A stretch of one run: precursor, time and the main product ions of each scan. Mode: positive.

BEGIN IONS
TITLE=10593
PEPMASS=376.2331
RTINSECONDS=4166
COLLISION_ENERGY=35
358.0304 999
359.3079 911
255.2290 363
335.1081 294
358.6968 290
269.3349 277
253.1326 260
256.2232 245
330.9782 189
324.9682 182
124.9669 170
345.0880 161
225.1705 157
122.8526 148
END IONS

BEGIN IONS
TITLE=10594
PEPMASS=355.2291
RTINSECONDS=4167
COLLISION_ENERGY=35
337.2211 999
313.7419 220
267.0837 93
319.3814 38
189.2329 36
END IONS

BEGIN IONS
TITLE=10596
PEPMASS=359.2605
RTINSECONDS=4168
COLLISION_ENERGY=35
341.2365 999
342.1326 114
323.2751 91
255.2567 53
201.1320 52
313.1114 47
267.0236 35
END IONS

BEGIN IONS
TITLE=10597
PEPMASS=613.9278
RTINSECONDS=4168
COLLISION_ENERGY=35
595.4937 999
554.7352 541
426.7716 428
597.2319 390
500.4912 337
249.1706 291
577.3159 281
567.5499 278
209.0141 266
497.2858 262
596.1811 262
440.3907 246
256.8019 243
196.0529 226
END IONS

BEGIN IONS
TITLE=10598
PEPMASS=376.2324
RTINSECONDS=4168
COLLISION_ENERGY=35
358.9199 999
357.9305 526
340.9875 363
256.2596 196
344.9330 194
169.0329 167
113.0057 162
163.0793 125
279.2395 114
137.0170 81
142.8907 69
224.9004 68
332.1281 67
155.1331 66
END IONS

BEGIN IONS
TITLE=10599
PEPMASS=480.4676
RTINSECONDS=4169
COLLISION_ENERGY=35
463.1710 999
462.4937 334
421.3642 40
444.9096 36
END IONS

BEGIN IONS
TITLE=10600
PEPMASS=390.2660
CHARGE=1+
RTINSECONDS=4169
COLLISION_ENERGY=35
341.4046 999
373.0100 421
372.1910 346
323.0966 245
340.7922 115
360.3868 96
359.2740 92
349.3029 89
355.0154 88
264.1566 83
142.9330 76
273.0981 60
280.8094 60
134.8927 52
END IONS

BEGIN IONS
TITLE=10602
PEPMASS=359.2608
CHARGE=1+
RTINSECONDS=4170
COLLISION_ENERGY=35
341.2009 999
285.3245 161
323.0535 115
265.2998 97
251.2790 93
313.2040 66
343.2456 62
305.2944 51
158.9019 44
257.0841 44
185.1535 38
267.2060 37
END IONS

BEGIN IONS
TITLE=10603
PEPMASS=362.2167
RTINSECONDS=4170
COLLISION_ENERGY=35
344.3474 999
327.0832 410
305.1205 229
352.7956 214
256.2526 141
125.0546 119
270.0858 119
320.0373 113
214.9792 105
208.2413 98
300.3627 82
191.0141 76
209.1896 73
297.2527 73
END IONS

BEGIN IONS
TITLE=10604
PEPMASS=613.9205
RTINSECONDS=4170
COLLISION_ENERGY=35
411.2200 999
535.8079 895
595.4931 794
351.2446 758
578.5393 725
554.0492 584
525.4892 579
561.1002 531
353.3484 518
571.9067 510
441.2234 488
481.5065 474
539.5024 467
567.7802 433
END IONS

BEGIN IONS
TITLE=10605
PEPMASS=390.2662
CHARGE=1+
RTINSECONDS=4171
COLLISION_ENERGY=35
341.1639 999
372.8355 332
344.4036 271
372.1866 238
348.6561 237
358.8546 176
355.0865 134
358.1276 132
345.0756 104
330.2902 88
301.1452 85
285.2292 80
337.3215 79
123.0321 74
END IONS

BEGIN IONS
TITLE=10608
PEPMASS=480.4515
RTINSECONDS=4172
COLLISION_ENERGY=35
463.1089 999
462.4442 290
357.3331 36
153.0597 33
288.3211 33
449.2927 32
377.9061 31
425.0371 31
END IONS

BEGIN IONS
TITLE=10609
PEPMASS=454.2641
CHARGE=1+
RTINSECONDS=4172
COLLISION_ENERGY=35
436.3148 999
437.1308 412
408.1998 355
418.2759 271
442.3034 200
324.2404 199
402.8891 151
351.0796 141
185.0871 135
398.9105 128
193.1935 123
365.3413 116
366.1755 115
393.1209 113
END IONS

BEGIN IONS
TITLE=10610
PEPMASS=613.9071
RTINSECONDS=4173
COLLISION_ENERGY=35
596.1899 999
567.1423 901
309.3829 756
367.1572 738
235.0209 722
311.1932 598
555.2953 566
339.6978 527
267.2949 434
595.4608 422
268.2874 409
368.2960 396
251.0492 363
525.0795 360
END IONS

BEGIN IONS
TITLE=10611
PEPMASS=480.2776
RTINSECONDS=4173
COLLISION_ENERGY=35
463.0713 999
462.4533 462
259.1583 63
444.8810 44
269.0692 35
357.0377 33
END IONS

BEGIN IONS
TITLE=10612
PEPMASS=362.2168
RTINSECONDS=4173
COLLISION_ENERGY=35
344.0070 999
344.8802 412
257.0568 215
320.8352 197
258.0088 180
294.9709 167
327.1871 158
123.0576 155
347.2664 134
315.9765 133
112.9777 119
304.1346 105
330.3511 100
287.9291 100
END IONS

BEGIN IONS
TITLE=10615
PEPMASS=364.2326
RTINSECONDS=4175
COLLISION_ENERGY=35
346.2325 999
355.3232 207
110.0595 126
305.1264 118
121.0325 111
306.0809 108
340.9167 86
295.1309 80
286.9335 77
292.2154 73
275.3239 65
314.0898 65
157.1061 62
267.8436 53
END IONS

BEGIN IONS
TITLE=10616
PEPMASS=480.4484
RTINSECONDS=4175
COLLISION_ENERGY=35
463.2192 999
462.4702 360
439.2470 66
434.8387 43
414.2791 33
END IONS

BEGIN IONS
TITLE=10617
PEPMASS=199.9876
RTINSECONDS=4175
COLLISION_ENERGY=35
158.8617 999
96.9344 31
END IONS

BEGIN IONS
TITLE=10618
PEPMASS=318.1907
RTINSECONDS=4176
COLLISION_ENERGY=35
300.7150 999
283.0758 259
168.9423 110
255.1467 82
156.9894 82
241.2001 63
97.0071 56
181.1014 55
276.9052 52
202.9741 51
185.0798 46
272.0039 42
153.0270 42
301.3773 38
END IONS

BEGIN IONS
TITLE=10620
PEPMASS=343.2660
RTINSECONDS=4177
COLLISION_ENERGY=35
325.2476 999
307.2592 36
END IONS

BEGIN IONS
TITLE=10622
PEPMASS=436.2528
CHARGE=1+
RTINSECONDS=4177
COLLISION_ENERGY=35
418.9939 999
417.8203 169
400.7677 79
345.1093 65
376.3697 42
122.8881 41
391.2444 37
155.0457 35
406.1461 31
224.1297 31
END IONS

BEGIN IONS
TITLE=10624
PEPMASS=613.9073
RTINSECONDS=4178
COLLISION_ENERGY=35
595.2863 999
553.5071 839
349.2095 587
369.3492 505
555.3237 499
311.1118 469
324.9255 426
367.1539 406
297.1990 382
323.0601 320
510.6594 313
499.3681 297
221.1564 282
578.2468 281
END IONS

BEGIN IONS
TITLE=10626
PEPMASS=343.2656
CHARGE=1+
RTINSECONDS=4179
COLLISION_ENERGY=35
325.2564 999
307.2342 33
END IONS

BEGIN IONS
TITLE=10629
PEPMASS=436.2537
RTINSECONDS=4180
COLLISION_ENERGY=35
419.2397 999
418.5066 360
417.3811 83
401.0912 74
354.9598 54
322.2719 45
229.0300 42
391.0611 39
360.4146 34
364.0371 32
END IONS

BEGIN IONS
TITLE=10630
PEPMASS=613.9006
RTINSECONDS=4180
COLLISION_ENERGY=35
311.2939 999
567.1716 927
525.3990 881
595.4051 813
596.0705 644
465.3987 606
367.3199 571
579.4906 561
569.6659 537
443.0863 535
469.7682 500
578.0859 434
573.2265 433
553.3410 433
END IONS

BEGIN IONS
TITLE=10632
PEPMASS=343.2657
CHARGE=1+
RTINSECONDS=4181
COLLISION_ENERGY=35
325.1839 999
307.2307 40
END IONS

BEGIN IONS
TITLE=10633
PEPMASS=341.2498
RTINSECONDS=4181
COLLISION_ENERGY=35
323.1908 999
247.2514 48
305.2313 38
135.0650 30
END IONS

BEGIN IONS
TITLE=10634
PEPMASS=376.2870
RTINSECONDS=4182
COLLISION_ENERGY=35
359.0492 999
358.1563 825
169.0040 248
157.1050 218
340.7750 216
292.1002 209
334.8460 205
123.1111 203
236.9794 153
300.2383 144
243.2904 140
292.9175 140
313.2521 138
294.9182 127
END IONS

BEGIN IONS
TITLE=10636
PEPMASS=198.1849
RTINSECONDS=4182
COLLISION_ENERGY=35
82.9740 999
96.9538 981
68.9818 566
93.0048 492
80.9814 490
121.0107 487
107.0179 482
94.9801 399
99.9426 376
111.0310 365
113.9497 300
128.0870 256
180.2290 205
78.9651 182
END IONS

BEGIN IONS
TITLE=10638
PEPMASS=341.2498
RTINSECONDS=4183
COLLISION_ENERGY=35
323.2732 999
305.2259 51
247.3122 47
121.0007 40
135.0735 37
END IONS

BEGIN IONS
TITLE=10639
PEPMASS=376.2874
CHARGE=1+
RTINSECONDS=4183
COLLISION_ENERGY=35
341.2368 999
335.1608 278
313.1759 220
300.0941 201
340.3347 162
141.1058 160
331.1340 150
283.2415 140
311.0078 131
118.9148 114
359.2850 110
247.1855 109
169.1157 107
237.0490 100
END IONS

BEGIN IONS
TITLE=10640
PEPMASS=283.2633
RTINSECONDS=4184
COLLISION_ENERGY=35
265.1000 999
94.9494 221
109.0044 202
134.9936 163
241.9362 160
137.1208 148
163.1055 141
149.1889 124
121.0161 114
225.1413 107
151.0234 101
165.0965 90
191.2350 78
177.1168 78
END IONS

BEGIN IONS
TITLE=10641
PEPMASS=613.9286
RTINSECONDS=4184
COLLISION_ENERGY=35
483.1854 999
525.6141 833
595.4769 758
540.0520 691
325.1428 614
539.3533 516
351.2606 480
393.3346 426
497.3128 420
529.1893 417
499.1981 383
439.3152 368
596.3044 355
568.2919 350
END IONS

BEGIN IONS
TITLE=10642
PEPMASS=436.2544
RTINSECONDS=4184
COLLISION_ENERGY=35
419.2061 999
418.2828 679
412.7343 87
394.8571 86
400.1425 82
392.2620 58
362.2405 55
407.3315 54
359.0232 44
202.8899 43
208.1954 42
151.1975 38
374.4444 37
401.2608 37
END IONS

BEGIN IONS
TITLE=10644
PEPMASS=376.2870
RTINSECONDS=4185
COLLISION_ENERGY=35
359.1441 999
341.2139 432
317.8510 297
312.9662 215
135.0611 196
240.9250 189
305.2027 163
139.1837 154
367.8874 147
348.1872 143
122.9991 137
185.1673 123
344.9349 113
168.9238 106
END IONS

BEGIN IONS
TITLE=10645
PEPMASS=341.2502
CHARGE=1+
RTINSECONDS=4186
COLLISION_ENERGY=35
323.1749 999
135.0006 54
247.2376 50
120.9698 42
305.1842 40
END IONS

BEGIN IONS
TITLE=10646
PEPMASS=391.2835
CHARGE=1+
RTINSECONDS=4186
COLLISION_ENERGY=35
148.9191 999
150.0177 499
374.2117 346
280.1663 322
166.9335 248
279.2253 187
167.8051 130
375.2545 128
343.1583 95
152.8081 76
329.1169 75
251.1997 61
171.0779 60
121.0337 53
END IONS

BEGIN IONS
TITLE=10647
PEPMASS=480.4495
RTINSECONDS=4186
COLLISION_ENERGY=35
463.4304 999
420.3020 571
434.3468 511
392.4098 499
393.2441 421
271.2418 273
439.2617 268
231.1016 263
471.3446 211
429.0577 196
423.0556 190
300.1557 183
165.0147 180
444.8247 174
END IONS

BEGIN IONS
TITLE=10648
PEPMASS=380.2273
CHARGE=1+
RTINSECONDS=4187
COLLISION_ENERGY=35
362.1988 999
338.7744 410
110.9470 216
334.2200 190
351.1415 169
315.0115 163
320.3780 157
363.1374 145
344.1295 141
371.1828 114
346.1011 105
198.2383 94
365.2106 91
344.8355 89
END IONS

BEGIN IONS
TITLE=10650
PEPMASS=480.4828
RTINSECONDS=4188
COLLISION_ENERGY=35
463.1323 999
462.3613 377
423.2210 183
434.1577 146
252.8928 140
444.3087 127
393.9034 119
292.9777 106
406.3078 101
264.0861 89
435.9142 88
351.2241 86
431.1592 79
445.3511 71
END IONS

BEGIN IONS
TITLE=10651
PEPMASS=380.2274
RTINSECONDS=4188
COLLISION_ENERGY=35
362.2367 999
363.1353 250
320.3879 139
275.0544 102
344.8188 93
184.0594 88
188.0608 82
237.0190 76
226.7448 72
292.3488 63
306.2651 53
276.0134 49
316.2036 43
171.1165 39
END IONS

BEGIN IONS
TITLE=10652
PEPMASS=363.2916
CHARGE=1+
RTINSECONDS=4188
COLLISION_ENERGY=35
345.1612 999
305.2510 160
317.1470 128
275.1508 115
326.7642 103
296.1525 69
233.1674 66
322.7360 64
346.1402 63
302.9615 54
253.2691 50
261.3162 49
266.1282 49
243.0893 48
END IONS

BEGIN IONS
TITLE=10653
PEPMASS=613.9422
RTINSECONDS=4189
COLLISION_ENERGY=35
568.1226 999
422.6665 889
354.9775 860
596.6540 851
350.9967 742
453.3521 658
604.7108 611
539.3942 610
578.2005 603
325.0477 468
495.1006 457
577.3463 456
549.1680 420
595.4672 419
END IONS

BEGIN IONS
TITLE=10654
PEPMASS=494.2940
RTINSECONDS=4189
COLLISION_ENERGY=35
476.4200 999
485.2121 725
459.0378 352
477.4984 328
452.6592 310
434.4975 286
436.7735 255
424.5023 233
435.2367 213
447.9959 212
153.1339 210
196.8917 200
303.8072 196
263.9667 181
END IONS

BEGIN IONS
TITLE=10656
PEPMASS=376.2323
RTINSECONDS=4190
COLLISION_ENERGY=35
358.3468 999
341.2370 224
169.1590 169
335.3669 161
359.0906 156
331.3946 110
150.9155 106
360.2892 95
255.2032 89
279.3358 84
161.0794 77
230.7693 75
315.9324 69
226.8970 69
END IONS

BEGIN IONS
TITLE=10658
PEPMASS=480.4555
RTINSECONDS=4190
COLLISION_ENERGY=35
462.3852 999
463.2338 739
295.3403 268
180.9743 211
444.3898 207
405.3396 154
472.0851 152
232.0259 137
436.3908 128
350.0653 126
250.0301 123
427.2258 123
186.9977 121
334.0584 110
END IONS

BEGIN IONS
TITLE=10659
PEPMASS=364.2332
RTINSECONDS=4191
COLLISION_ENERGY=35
346.2462 999
301.2262 240
241.8594 224
355.2539 209
223.8529 171
347.2266 150
115.1574 130
291.2378 128
193.0293 125
259.7380 118
290.2186 96
237.2797 94
306.2346 93
189.9357 83
END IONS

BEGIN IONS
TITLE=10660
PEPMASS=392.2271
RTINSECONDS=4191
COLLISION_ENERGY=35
149.0392 999
279.9609 604
149.9907 364
374.3399 307
343.0432 225
166.9675 149
375.1176 143
278.8465 137
168.0799 132
340.8845 114
259.1016 89
334.1597 89
357.3500 88
226.9247 72
END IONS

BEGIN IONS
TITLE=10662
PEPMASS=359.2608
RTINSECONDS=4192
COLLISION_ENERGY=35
341.1664 999
255.0595 156
323.3372 137
313.0677 109
265.1269 102
251.2365 75
327.4031 59
342.0962 59
174.9905 51
271.1324 50
236.8151 49
300.9870 46
309.8506 42
349.9318 37
END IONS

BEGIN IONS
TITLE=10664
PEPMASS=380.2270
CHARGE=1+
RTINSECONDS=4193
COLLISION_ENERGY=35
362.2215 999
363.1603 419
290.0176 128
282.0395 111
339.0214 108
344.7732 77
320.3417 76
232.1635 70
197.0419 69
335.1400 66
110.9469 64
161.9265 62
262.3054 61
352.3792 56
END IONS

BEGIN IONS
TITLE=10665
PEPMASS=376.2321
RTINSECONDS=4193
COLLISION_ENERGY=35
358.2281 999
359.2943 600
225.1308 534
334.7871 475
340.8098 392
175.2114 370
227.1320 277
147.9865 234
229.1253 232
352.9638 202
150.9619 195
318.8579 181
331.2219 181
269.0001 181
END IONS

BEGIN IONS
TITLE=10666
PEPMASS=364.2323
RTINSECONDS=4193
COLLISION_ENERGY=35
346.0330 999
305.2224 219
341.9202 190
224.1536 160
333.3289 131
328.2589 109
262.1574 104
298.9483 101
346.7606 95
145.0147 94
287.0655 92
287.8821 90
158.9625 89
123.1403 83
END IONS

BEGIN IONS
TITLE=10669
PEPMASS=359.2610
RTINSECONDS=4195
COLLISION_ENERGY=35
341.1215 999
323.1630 122
251.2028 118
318.2967 69
341.8630 65
254.9539 49
295.6747 42
348.9631 40
313.0544 40
104.9315 34
253.0745 32
END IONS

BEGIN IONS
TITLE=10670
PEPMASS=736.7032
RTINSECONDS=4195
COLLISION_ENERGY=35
636.8912 999
718.3203 965
721.6874 749
644.3121 559
648.3721 513
551.7448 413
553.3477 410
727.9084 400
690.2722 346
380.1329 294
637.6148 254
250.1705 231
625.2596 211
691.0435 205
END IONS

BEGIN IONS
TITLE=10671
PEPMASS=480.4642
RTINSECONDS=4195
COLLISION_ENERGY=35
462.4186 999
463.1181 965
416.7722 260
421.7646 198
163.1592 191
420.4438 178
309.1047 175
322.9987 154
418.7658 148
301.2040 132
402.2154 132
397.3408 125
435.1710 114
335.3750 113
END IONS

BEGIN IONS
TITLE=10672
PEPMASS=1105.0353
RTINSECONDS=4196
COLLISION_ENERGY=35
1032.7010 999
1081.5237 598
END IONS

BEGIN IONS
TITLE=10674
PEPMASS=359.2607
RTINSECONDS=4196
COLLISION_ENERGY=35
341.1742 999
286.8922 78
323.3248 59
342.3046 57
313.1406 47
265.1360 32
137.1141 32
275.8494 31
END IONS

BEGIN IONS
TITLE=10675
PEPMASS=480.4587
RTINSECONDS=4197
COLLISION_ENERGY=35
462.1782 999
463.1267 342
420.3490 225
434.2758 200
392.4300 182
169.0836 155
379.4113 137
335.3329 128
220.1109 114
370.1786 112
350.3173 109
393.3240 101
165.0890 101
367.4217 100
END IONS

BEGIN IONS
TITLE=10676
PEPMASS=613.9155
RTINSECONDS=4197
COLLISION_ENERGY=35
439.0510 999
530.5960 909
525.3400 810
581.4623 702
560.5615 681
483.4606 578
595.8566 533
294.2239 506
553.1941 459
251.1635 447
576.9998 444
418.0024 415
399.3546 361
349.1594 339
END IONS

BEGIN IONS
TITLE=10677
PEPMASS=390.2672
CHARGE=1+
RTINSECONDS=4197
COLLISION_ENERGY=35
372.3250 999
341.1942 928
355.1212 261
373.2661 236
349.2892 191
359.1617 101
293.1019 100
345.1877 96
282.9815 81
318.1576 81
185.0754 74
331.7602 70
304.3096 69
353.9691 62
END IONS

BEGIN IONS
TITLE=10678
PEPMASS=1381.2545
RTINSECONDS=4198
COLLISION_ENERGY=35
1165.8824 999
1073.3066 709
1363.4250 450
END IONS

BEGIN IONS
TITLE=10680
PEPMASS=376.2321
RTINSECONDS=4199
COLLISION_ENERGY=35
358.9191 999
358.2774 677
340.9790 449
169.0467 161
111.0174 161
292.3611 151
318.1431 141
331.3199 97
113.0251 88
345.2264 86
289.3290 80
195.0495 79
231.0754 77
333.0624 76
END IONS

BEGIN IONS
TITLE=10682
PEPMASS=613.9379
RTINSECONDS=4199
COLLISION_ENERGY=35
595.3632 999
596.2166 423
568.1919 282
512.3489 241
557.3791 233
251.0269 177
273.6999 172
405.2118 156
383.1947 150
481.1578 137
483.2989 136
524.3495 133
482.2891 118
237.1916 115
END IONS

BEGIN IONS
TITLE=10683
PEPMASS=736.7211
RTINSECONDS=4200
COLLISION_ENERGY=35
718.9484 999
717.9661 998
325.2729 960
649.4357 945
720.2006 869
690.7097 858
458.6577 808
452.3339 803
490.9547 729
383.3885 689
593.1474 671
437.3170 658
395.1504 615
205.0185 587
END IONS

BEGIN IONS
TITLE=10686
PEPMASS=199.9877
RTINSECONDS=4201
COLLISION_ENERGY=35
158.8738 999
END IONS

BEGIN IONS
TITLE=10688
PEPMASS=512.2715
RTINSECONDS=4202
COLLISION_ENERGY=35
494.2847 999
495.3544 189
449.2102 125
466.4142 123
338.6542 107
282.3370 91
398.2836 88
477.2676 87
183.1058 80
415.2355 74
376.9022 73
272.0922 69
380.2493 60
241.0220 56
END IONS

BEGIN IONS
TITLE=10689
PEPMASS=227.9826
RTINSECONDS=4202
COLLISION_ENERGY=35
193.0974 999
211.0680 659
175.0860 589
210.1581 478
95.0547 43
97.0808 41
109.0327 37
151.1585 35
END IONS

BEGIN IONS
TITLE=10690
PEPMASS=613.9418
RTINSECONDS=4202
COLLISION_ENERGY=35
595.1568 999
365.2888 407
553.4050 399
496.6956 347
525.2326 294
392.2333 279
307.3120 273
441.4968 260
485.3085 222
493.1842 206
349.0825 198
482.2690 196
555.3801 188
523.3315 181
END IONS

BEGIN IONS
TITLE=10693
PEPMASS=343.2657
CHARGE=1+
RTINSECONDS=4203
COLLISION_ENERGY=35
325.2393 999
307.2520 45
END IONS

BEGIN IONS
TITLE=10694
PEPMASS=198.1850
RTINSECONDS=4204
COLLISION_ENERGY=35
96.9946 999
82.9076 879
95.0136 654
121.0170 617
107.0258 601
93.0089 498
81.0441 441
68.9922 350
113.9303 312
78.9257 278
110.9653 251
100.0444 247
125.0093 243
156.1033 236
END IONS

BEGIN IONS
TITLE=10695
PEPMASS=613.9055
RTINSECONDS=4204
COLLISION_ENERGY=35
595.3022 999
381.0636 498
596.5078 377
553.5059 342
577.4339 318
513.3740 280
584.6237 250
353.3923 240
427.4835 236
335.4111 232
520.4537 225
575.1013 212
224.0626 211
563.9113 208
END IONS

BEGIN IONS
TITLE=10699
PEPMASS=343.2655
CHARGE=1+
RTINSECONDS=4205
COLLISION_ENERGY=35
325.1995 999
307.2454 31
END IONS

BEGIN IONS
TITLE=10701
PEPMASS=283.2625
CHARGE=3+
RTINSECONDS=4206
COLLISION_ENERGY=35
265.1469 999
247.2833 322
267.0770 242
95.0001 197
135.1873 197
109.0063 196
149.1317 178
163.0774 93
122.9942 92
119.0971 71
120.9335 70
195.0676 68
165.1061 68
154.8672 66
END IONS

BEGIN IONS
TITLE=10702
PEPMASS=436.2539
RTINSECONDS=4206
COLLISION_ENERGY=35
418.9180 999
418.2455 569
348.1369 268
253.2012 211
377.1041 180
401.3006 170
281.9716 145
355.1521 141
387.4367 139
390.1123 135
400.3208 112
426.8441 95
339.1172 90
409.0737 80
END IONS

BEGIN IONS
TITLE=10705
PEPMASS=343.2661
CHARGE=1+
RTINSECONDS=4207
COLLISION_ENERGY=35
325.2351 999
307.3701 33
END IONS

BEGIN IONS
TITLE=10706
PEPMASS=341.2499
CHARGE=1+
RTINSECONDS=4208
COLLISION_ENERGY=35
323.2281 999
247.2169 55
305.2938 40
END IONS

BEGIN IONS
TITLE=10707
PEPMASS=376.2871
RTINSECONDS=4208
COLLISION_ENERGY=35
359.1625 999
358.3299 460
327.2849 252
176.0783 174
279.2634 161
271.2293 155
353.2535 148
341.1787 140
203.0551 92
334.8367 82
123.1571 80
246.1758 77
278.2922 73
171.1899 71
END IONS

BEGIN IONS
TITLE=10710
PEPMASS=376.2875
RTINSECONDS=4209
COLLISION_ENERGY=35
359.1836 999
358.3445 557
241.1526 338
341.3712 240
335.3801 188
340.6579 184
346.2970 173
157.0589 130
352.9589 122
315.3820 120
334.7678 104
170.8924 101
206.8887 91
366.9995 88
END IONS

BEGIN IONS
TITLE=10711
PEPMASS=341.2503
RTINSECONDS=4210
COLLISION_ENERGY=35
323.2370 999
247.2444 48
305.2154 36
135.1281 33
END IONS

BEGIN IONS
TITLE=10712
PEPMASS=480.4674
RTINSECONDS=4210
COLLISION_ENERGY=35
462.0700 999
463.1901 384
434.2865 380
351.3877 252
198.9529 209
438.8801 198
423.3406 191
415.9606 169
376.2477 167
422.0504 166
361.9366 163
444.3925 160
460.3945 154
398.6511 150
END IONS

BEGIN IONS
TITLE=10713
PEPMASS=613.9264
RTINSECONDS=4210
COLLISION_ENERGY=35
595.7063 999
426.2085 809
596.5782 755
553.3936 692
325.2583 573
525.4586 522
585.8614 476
563.0938 468
515.1913 438
337.2325 421
445.3935 378
481.4808 362
577.2924 348
353.4045 348
END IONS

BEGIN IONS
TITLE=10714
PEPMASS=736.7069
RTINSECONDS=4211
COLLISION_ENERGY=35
413.4429 999
580.3939 984
573.9705 977
719.6545 870
529.2247 854
692.1583 828
604.5029 627
507.4667 596
562.6372 528
683.0328 524
679.5398 479
690.4131 451
462.9656 438
338.6865 392
END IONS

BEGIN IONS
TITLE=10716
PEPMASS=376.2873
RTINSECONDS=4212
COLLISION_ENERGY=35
358.3490 999
341.2370 392
359.2933 311
185.0500 226
256.1413 196
277.3373 160
270.9229 150
287.1447 131
203.8179 114
297.2745 113
155.1921 97
327.3889 85
248.8146 84
334.0572 77
END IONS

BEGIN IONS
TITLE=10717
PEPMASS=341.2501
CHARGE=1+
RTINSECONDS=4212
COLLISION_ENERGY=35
323.2336 999
135.0649 45
305.3019 44
247.2824 41
END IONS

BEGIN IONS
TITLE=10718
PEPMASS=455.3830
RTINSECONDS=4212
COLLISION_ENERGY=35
437.3553 999
381.2155 371
265.2533 243
395.3495 241
311.3220 238
421.1508 236
209.1707 205
397.1905 190
236.9981 173
351.0884 162
225.0724 156
438.2686 145
415.0455 144
309.3257 140
END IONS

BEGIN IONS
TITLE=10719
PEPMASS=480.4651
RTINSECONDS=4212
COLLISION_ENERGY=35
463.2155 999
462.1481 965
420.3286 614
337.0167 514
444.6577 389
434.0025 295
392.1805 277
369.6932 237
440.8341 237
381.2281 225
449.5103 205
394.7837 202
419.2858 196
183.1365 190
END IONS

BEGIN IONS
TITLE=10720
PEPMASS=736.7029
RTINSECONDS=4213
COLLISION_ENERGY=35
718.5610 999
395.1779 500
720.1062 439
460.2886 383
542.3924 304
420.2505 273
659.5112 235
489.4369 219
701.7219 202
698.8668 197
700.5335 197
587.3089 197
263.3096 193
474.5588 186
END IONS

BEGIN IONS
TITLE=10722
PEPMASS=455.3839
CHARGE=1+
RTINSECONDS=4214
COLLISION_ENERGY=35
437.2699 999
325.2709 604
367.1245 555
293.3595 449
323.2873 421
197.0334 278
402.2487 253
193.0329 239
419.2278 237
351.1685 228
268.9182 226
137.0099 225
397.4209 215
177.0930 185
END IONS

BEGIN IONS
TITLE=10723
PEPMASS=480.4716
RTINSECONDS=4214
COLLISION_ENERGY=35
462.3459 999
463.2165 485
423.2904 382
445.0371 286
444.2578 259
434.2951 204
236.1846 159
435.3456 153
354.0959 151
185.2396 144
351.1694 142
388.2419 121
342.6649 116
439.0151 113
END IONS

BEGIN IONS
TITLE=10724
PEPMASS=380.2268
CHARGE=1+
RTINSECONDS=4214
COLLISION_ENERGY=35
362.0612 999
363.2133 579
322.3582 160
344.2247 154
223.1446 144
292.2615 116
154.9598 113
304.1724 96
284.0656 82
300.2615 78
324.7309 72
280.2103 64
238.9377 56
261.1535 54
END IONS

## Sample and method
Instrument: LTQ-FT (Thermo Fisher Scientific)
Sample: a blank or control run
Project: LC-MS analysis of parsley
